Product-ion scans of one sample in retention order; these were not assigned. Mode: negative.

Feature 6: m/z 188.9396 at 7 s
126.9058   100

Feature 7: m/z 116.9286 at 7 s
116.9267   100

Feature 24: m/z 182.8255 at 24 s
113.0960   51 | 182.8247   100

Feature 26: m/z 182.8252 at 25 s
182.8261   100

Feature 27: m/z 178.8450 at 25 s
160.8448   58 | 178.8430   100

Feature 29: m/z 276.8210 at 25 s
162.8412   100

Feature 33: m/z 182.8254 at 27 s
182.8257   100

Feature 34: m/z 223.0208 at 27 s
120.9108   3 | 126.9062   4 | 140.8700   4 |
141.0176   100 | 142.0194   9 | 165.8952   3

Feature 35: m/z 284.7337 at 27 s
132.9285   5 | 180.8281   54 | 182.8256   100 |
184.8232   8

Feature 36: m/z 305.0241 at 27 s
141.0175   100 | 142.0210   3 | 182.8237   4

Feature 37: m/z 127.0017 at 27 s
126.9053   100

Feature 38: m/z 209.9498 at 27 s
126.9059   100 | 126.9683   12 | 163.9572   13 |
209.9503   27

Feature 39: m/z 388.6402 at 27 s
141.0170   84 | 142.0191   12 | 143.9919   9 |
165.8933   5 | 180.8267   29 | 182.8255   100 |
184.8235   84 | 288.7337   6

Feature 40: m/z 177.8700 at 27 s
160.8438   100

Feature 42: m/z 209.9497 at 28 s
126.9057   100

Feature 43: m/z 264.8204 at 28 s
126.9053   100 | 180.8277   2 | 182.8258   10 |
220.8297   51

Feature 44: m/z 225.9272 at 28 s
124.9940   100 | 126.9059   100

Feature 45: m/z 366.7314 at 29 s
121.0272   5 | 126.9051   100 | 132.9296   5 |
162.9220   4 | 163.8951   13 | 166.8986   5 |
172.8438   19 | 180.8281   42 | 182.8252   95 |
184.8231   18 | 201.0248   5 | 204.0309   6 |
218.8323   20 | 220.8301   17 | 228.8139   87 |
230.8119   75 | 322.7383   5

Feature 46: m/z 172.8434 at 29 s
128.8934   100 | 129.1488   2 | 129.1720   2 |
172.8440   49

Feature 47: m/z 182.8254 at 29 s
138.0568   4 | 150.7361   4 | 182.8256   100

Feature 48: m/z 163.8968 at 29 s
163.8973   100

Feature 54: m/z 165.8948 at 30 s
120.9082   100

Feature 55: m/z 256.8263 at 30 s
126.9065   80 | 128.8935   74 | 172.8436   100 |
200.0616   71

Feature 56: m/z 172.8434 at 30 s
128.8937   100 | 172.8433   82

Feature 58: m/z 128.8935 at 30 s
128.8877   100

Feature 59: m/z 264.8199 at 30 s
126.9053   100 | 220.8297   60

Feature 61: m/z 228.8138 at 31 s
126.9052   100 | 228.8143   29

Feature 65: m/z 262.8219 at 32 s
126.9052   100 | 218.8316   49 | 220.8303   7

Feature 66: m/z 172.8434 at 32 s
127.9023   8 | 128.8937   100 | 172.8434   82

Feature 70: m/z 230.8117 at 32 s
126.9054   100 | 230.8107   42

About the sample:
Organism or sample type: Asparagopsis taxiformis
MS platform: Bruker timsTOF
Sample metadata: sampling year: 2023; material: gametophyte thalli; time: Spring; sample source: sample; site: Bat galim
Study: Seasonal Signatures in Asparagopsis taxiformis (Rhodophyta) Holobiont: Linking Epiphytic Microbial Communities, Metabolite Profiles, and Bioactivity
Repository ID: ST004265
